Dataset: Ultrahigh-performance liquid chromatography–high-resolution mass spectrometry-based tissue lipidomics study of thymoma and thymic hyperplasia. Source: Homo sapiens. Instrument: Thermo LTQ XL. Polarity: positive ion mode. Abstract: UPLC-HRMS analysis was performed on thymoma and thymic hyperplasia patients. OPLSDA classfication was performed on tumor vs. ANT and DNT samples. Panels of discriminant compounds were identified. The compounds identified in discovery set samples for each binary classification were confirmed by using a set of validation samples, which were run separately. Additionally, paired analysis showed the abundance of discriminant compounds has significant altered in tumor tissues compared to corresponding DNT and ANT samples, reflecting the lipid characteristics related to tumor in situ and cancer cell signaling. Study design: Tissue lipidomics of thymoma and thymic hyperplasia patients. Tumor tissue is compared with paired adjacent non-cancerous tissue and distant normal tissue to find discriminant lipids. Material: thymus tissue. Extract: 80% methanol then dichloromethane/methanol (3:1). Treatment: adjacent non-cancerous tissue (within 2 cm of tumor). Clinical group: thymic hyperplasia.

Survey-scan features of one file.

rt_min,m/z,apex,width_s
0.95,468.388,5.7e4,6
0.95,572.368,3.6e4,5
0.95,344.315,3.5e4,6
0.95,390.276,2.9e4,6
0.95,614.481,2.8e4,6
0.95,425.408,2.7e4,6
0.95,1007.603,2.0e4,7
0.95,658.507,1.9e4,6
0.95,427.424,1.9e4,6
0.95,702.533,1.8e4,5
0.95,705.647,1.7e4,4
0.95,836.599,1.3e4,5
0.95,344.351,1.2e4,4
0.95,703.631,1.1e4,4
0.95,1031.602,1.1e4,8
0.95,727.630,9.7e3,3
0.95,810.584,8.7e3,4
0.95,785.572,7.2e3,5
0.95,413.382,4.4e3,4
0.97,374.302,3.2e4,6
0.97,278.248,1.3e4,7
0.97,651.600,1.2e4,4
0.97,1025.654,1.2e4,5
0.97,452.392,1.0e4,7
0.97,679.632,8.5e3,7
0.97,983.604,7.8e3,8
0.97,1051.667,7.3e3,4
0.97,552.304,6.4e3,4
0.97,430.406,5.8e3,24
0.97,311.305,5.3e3,6
0.97,124.086,4.5e3,5
0.98,424.362,6.2e4,6
0.98,513.385,4.1e4,5
0.98,570.455,3.2e4,6
0.98,384.346,2.5e4,23
0.98,297.082,1.3e4,5
0.98,677.615,1.2e4,4
0.98,450.318,1.1e4,5
0.98,1001.651,1.0e4,5
0.98,958.593,6.7e3,7
0.98,600.284,5.2e3,4
0.98,388.341,4.7e3,11
0.98,241.402,4.6e3,5
0.98,666.431,4.6e3,5
0.98,720.501,4.4e3,7
0.98,764.523,3.5e3,5
1.00,526.429,4.8e4,6
1.00,408.367,2.4e4,4
1.00,1009.620,2.2e4,7
1.00,534.449,1.9e4,6
1.00,468.327,1.4e4,6
1.00,975.636,1.3e4,5
1.00,933.591,8.6e3,5
1.00,485.358,7.2e3,5
1.00,120.078,6.3e3,6
1.00,402.385,4.5e3,6
1.00,676.476,4.1e3,7
1.01,959.606,4.5e4,6
1.01,548.369,4.5e4,5
1.01,427.355,2.1e4,5
1.01,429.403,2.1e4,26
1.01,445.366,1.9e4,6
1.01,103.111,1.6e4,19
1.01,390.312,1.2e4,6
1.01,435.369,1.2e4,6
1.01,522.278,9.7e3,6
1.01,510.319,8.6e3,4
1.01,556.337,6.5e3,6
1.01,564.259,6.3e3,7
1.01,594.373,6.1e3,8
1.01,518.263,4.8e3,6
1.01,462.295,4.6e3,6
1.03,482.403,5.9e4,5
1.03,312.362,3.6e4,6
1.03,364.341,3.6e4,5
1.03,322.274,2.5e4,5
1.03,550.269,1.5e4,7
1.03,216.195,1.1e4,9
1.03,622.501,9.5e3,5
1.03,716.549,9.2e3,8
1.03,351.308,8.1e3,4
1.03,403.351,6.0e3,7
1.03,214.180,4.8e3,11
1.03,284.294,3.5e3,13
1.05,292.284,6.8e4,5
1.05,401.409,2.8e4,6
1.05,480.320,2.5e4,10
1.05,338.341,1.2e4,6
1.05,305.247,1.1e4,6
1.05,466.409,7.7e3,6
1.05,510.353,7.4e3,9
1.05,760.574,5.8e3,6
1.05,274.280,4.6e3,7
1.05,194.060,4.5e3,14
1.05,443.269,3.4e3,4
1.06,394.352,6.5e4,5
1.06,484.304,4.5e4,6
1.06,297.290,4.4e4,6
1.06,320.315,2.0e4,5
1.06,650.437,1.4e4,7
1.06,275.258,1.3e4,6
1.06,422.382,1.1e4,7
1.06,284.222,1.1e4,5
1.06,548.312,9.6e3,5
1.06,384.310,8.6e3,8
1.06,364.215,4.8e3,8
1.06,326.324,4.8e3,9
1.06,520.281,3.6e3,4
1.08,559.518,6.2e4,5
1.08,554.174,2.9e4,5
1.08,437.344,8.8e3,12
1.08,456.288,5.7e3,5
1.08,364.356,5.2e3,6
1.08,268.227,4.5e3,7
1.09,350.326,6.0e4,5
1.09,467.278,4.4e4,6
1.09,298.346,3.2e4,5
1.09,482.358,1.4e4,7
1.09,628.496,1.4e4,8
1.09,582.205,1.3e4,6
1.09,672.523,8.9e3,9
1.09,414.392,5.7e3,6
1.09,369.383,4.6e3,4
1.09,733.515,4.4e3,6
1.09,307.226,4.3e3,4
1.11,495.413,3.0e4,6
1.11,325.321,2.2e4,8
1.11,378.357,1.9e4,6
1.11,532.337,1.9e4,6
1.11,584.470,1.4e4,7
1.11,377.210,1.2e4,4
1.11,508.373,1.2e4,6
1.11,526.311,1.1e4,7
1.11,172.115,9.8e3,5
1.11,438.296,8.2e3,4
1.11,689.488,6.0e3,7
1.11,711.502,4.5e3,6
1.11,468.306,4.1e3,8
1.11,450.356,3.8e3,4
1.11,306.299,3.3e3,8
1.13,427.424,3.6e4,6
1.13,540.445,1.9e4,9
1.13,425.408,1.1e4,6
1.13,376.317,9.2e3,5
1.13,667.978,8.6e3,4
1.13,808.567,7.9e3,7
1.13,205.074,6.5e3,12
1.13,388.392,5.2e3,16
1.13,139.050,5.0e3,12
1.13,334.330,4.9e3,4
1.13,428.371,4.6e3,6
1.13,212.200,4.0e3,5
1.13,205.085,3.5e3,82
1.13,370.403,3.3e3,4
1.14,496.418,2.4e4,9
1.14,667.475,5.7e3,6
1.14,395.362,4.7e3,4
1.14,488.299,4.1e3,10
1.14,524.449,3.5e3,5
1.16,145.169,5.1e4,12
1.16,250.956,2.7e4,15
1.16,116.143,2.5e4,12
1.16,270.315,2.2e4,6
1.16,184.180,1.4e4,13
1.16,645.462,1.2e4,5
1.16,623.451,1.1e4,6
1.16,558.353,1.0e4,7
1.16,240.180,5.3e3,8
1.16,480.424,3.8e3,7
1.16,600.423,3.8e3,6
1.18,186.043,7.1e4,22
1.18,436.341,5.1e4,11
1.18,130.158,3.2e4,13
1.18,452.393,2.9e4,7
1.18,372.346,2.3e4,5
1.18,139.122,2.2e4,13
1.18,324.216,1.4e4,9
1.18,273.253,6.6e3,7
1.18,462.274,6.1e3,12
1.18,156.149,5.1e3,11
1.18,378.999,5.0e3,9
1.18,274.269,4.5e3,11
1.18,259.966,3.9e3,16
1.18,274.280,3.4e3,21
1.18,231.971,3.4e3,8
1.20,601.436,1.4e4,5
1.20,579.423,9.7e3,6
1.20,422.346,9.7e3,6
1.20,182.165,9.1e3,10
1.20,459.414,8.9e3,4
1.20,143.154,7.1e3,12
1.20,354.310,5.8e3,8
1.20,622.405,3.6e3,15
1.21,408.367,2.3e4,9
1.21,444.377,7.9e3,4
1.21,557.410,7.7e3,6
1.21,393.205,7.2e3,4
1.21,399.320,7.2e3,5
1.21,502.387,4.6e3,4
1.21,113.070,3.6e3,10
1.23,256.263,6.8e4,6
1.23,537.534,6.2e4,5
1.23,227.212,3.1e4,5
1.23,270.243,1.3e4,6
1.23,191.142,1.1e4,11
1.23,476.214,8.6e3,6
1.23,561.533,4.4e3,9
1.23,1096.791,3.6e3,4
1.25,371.100,7.3e4,4
1.25,328.320,2.6e4,7
1.25,230.248,2.3e4,8
1.25,226.180,1.5e4,10
1.25,623.527,7.1e3,6
1.25,444.360,6.1e3,7
1.25,373.096,5.4e3,5
1.25,535.397,5.4e3,6
1.25,771.643,5.1e3,9
1.25,532.225,5.0e3,8
1.25,647.501,4.5e3,5
1.26,327.336,4.6e4,5
1.26,428.408,2.9e4,6
1.26,366.230,1.7e4,6
1.26,256.227,1.7e4,10
1.26,458.304,1.6e4,5
1.26,710.568,1.1e4,6
1.26,550.384,1.1e4,10
1.26,372.099,7.7e3,6
1.26,431.157,5.9e3,5
1.26,228.200,4.5e3,12
1.26,665.574,4.1e3,4
1.26,409.370,3.8e3,12
1.28,917.783,3.5e4,5
1.28,272.222,3.0e4,5
1.28,196.848,9.7e3,3
1.28,513.385,6.2e3,6
1.28,472.355,5.1e3,6
1.28,228.191,5.0e3,11
1.28,1008.737,4.6e3,5
1.28,236.167,3.7e3,10
1.28,298.273,3.5e3,8
1.28,228.189,3.3e3,6
1.30,585.531,1.3e4,6
1.30,258.279,8.8e3,11
1.30,453.165,8.7e3,9
1.30,273.493,6.1e3,7
1.30,488.392,6.1e3,13
1.30,770.489,5.2e3,6
1.30,964.711,5.2e3,6
1.30,798.486,4.9e3,4
1.30,1198.023,4.8e3,5
1.30,374.301,4.0e3,8
1.30,483.222,3.8e3,9
1.30,580.358,3.3e3,9
1.32,682.517,2.4e4,6
1.32,105.042,1.6e4,4
1.32,437.191,1.5e4,8
1.32,634.535,1.4e4,5
1.32,376.317,9.6e3,7
1.32,696.506,8.3e3,6
1.32,308.294,8.2e3,7
1.32,769.468,7.5e3,6
1.32,565.290,6.3e3,7
1.32,122.080,6.1e3,6
1.32,534.353,6.1e3,9
1.32,282.287,6.0e3,7
1.32,320.234,5.4e3,5
1.32,198.185,4.1e3,12
1.32,589.564,3.8e3,7
1.33,348.310,6.3e4,5
1.33,173.132,4.7e4,11
1.33,707.500,3.4e4,6
1.33,461.303,2.8e4,8
1.33,549.317,1.9e4,8
1.33,690.530,1.8e4,5
1.33,966.788,1.6e4,6
1.33,163.148,1.5e4,6
1.33,146.165,1.4e4,7
1.33,745.510,1.4e4,6
1.33,209.153,1.3e4,11
1.33,667.595,1.3e4,9
1.33,198.725,6.9e3,9
1.33,683.538,6.8e3,4
1.33,313.273,6.0e3,7
1.33,793.626,5.7e3,5
1.33,406.327,5.6e3,7
1.33,250.178,5.4e3,3
1.33,612.554,5.3e3,6
1.33,181.158,5.2e3,7
1.33,813.497,5.0e3,6
1.33,403.351,4.6e3,6
1.33,107.085,4.1e3,11
1.33,149.132,3.6e3,10
1.33,362.302,3.4e3,4
1.33,208.169,3.4e3,10
1.35,356.351,3.6e4,6
1.35,415.235,3.3e4,7
1.35,686.571,3.1e4,7
1.35,364.341,2.2e4,10
1.35,331.283,1.5e4,5
1.35,227.164,1.5e4,7
1.35,340.393,1.3e4,6
1.35,916.750,7.7e3,6
1.35,172.133,6.2e3,108
1.35,635.480,5.3e3,5
1.35,294.279,4.6e3,8
1.35,399.257,4.2e3,7
1.35,815.476,3.5e3,6
1.35,198.720,3.4e3,13
1.35,1036.750,3.3e3,5
1.37,401.247,5.0e4,8
1.37,384.346,2.0e4,14
1.37,535.225,7.9e3,9
1.37,447.251,5.5e3,8
1.37,920.683,3.9e3,7
1.37,650.532,3.7e3,4
1.37,429.175,3.7e3,19
1.38,527.335,3.6e4,12
1.38,714.602,2.5e4,6
1.38,876.658,7.3e3,5
1.38,713.605,6.8e3,5
1.38,832.631,6.8e3,7
1.38,428.327,3.6e3,8
1.38,469.233,3.5e3,9
1.40,320.315,9.5e3,6
1.42,350.304,5.0e3,11
1.42,316.308,4.8e3,9
1.42,348.346,4.5e3,5
1.42,430.406,4.2e3,28
1.44,615.580,7.9e3,8
1.44,627.470,7.3e3,7
1.44,678.466,5.0e3,9
1.44,813.568,4.0e3,7
1.44,395.361,3.7e3,5
1.45,167.012,7.1e4,32
1.45,656.223,6.8e3,7
1.45,788.605,5.6e3,7
1.45,139.049,3.6e3,24
1.47,606.507,3.8e4,7
1.47,628.192,1.3e4,6
1.47,413.408,5.5e3,8
1.47,791.558,3.9e3,9
1.49,379.367,7.4e4,9
1.49,558.435,2.9e4,6
1.49,351.336,1.7e4,10
1.49,426.465,1.4e4,7
1.49,137.045,6.7e3,48
1.49,744.579,5.2e3,7
1.49,510.389,4.0e3,10
1.51,130.158,2.7e4,38
1.51,769.543,7.1e3,7
1.53,111.091,6.5e4,34
1.53,466.327,8.4e3,7
1.53,223.148,6.9e3,95
1.55,145.169,5.8e4,38
1.55,747.531,7.2e3,9
1.55,700.553,5.6e3,8
1.55,613.454,5.0e3,7
1.57,632.522,1.2e4,8
1.57,240.180,6.0e3,20
1.57,259.965,5.4e3,36
1.57,836.597,5.0e3,9
1.59,100.111,2.1e4,92
1.59,725.518,1.3e4,8
1.59,656.528,4.9e3,8
1.59,482.381,3.5e3,6
1.60,117.138,3.1e4,37
1.60,703.505,1.5e4,8
1.62,125.986,2.5e4,44
1.62,367.367,1.9e4,7
1.62,395.398,7.2e3,8
1.62,384.934,6.4e3,16
1.62,196.154,4.6e3,19
1.62,231.971,4.3e3,29
1.64,174.160,7.5e4,73
1.64,681.492,2.2e4,7
1.64,338.341,6.1e3,7
1.66,324.216,2.1e4,19
1.66,150.112,5.6e3,15
1.66,612.502,5.4e3,7
1.68,111.091,6.5e4,10
1.68,659.479,2.6e4,7
1.68,143.154,1.6e4,22
1.68,171.991,4.8e3,41
1.70,132.101,6.5e4,8
1.70,459.414,1.1e4,6
1.70,495.374,4.4e3,8
1.70,113.070,4.3e3,10
1.72,486.392,3.4e4,6
1.72,637.466,2.7e4,7
1.72,470.361,5.6e3,7
1.74,500.466,6.6e4,7
1.74,478.407,3.9e3,8
1.74,508.434,3.3e3,10
1.76,615.453,2.6e4,8
1.76,441.334,7.2e3,7
1.76,461.188,6.6e3,8
1.76,790.557,6.2e3,10
1.76,423.324,6.0e3,6
1.76,442.342,5.1e3,7
1.76,450.377,4.8e3,8
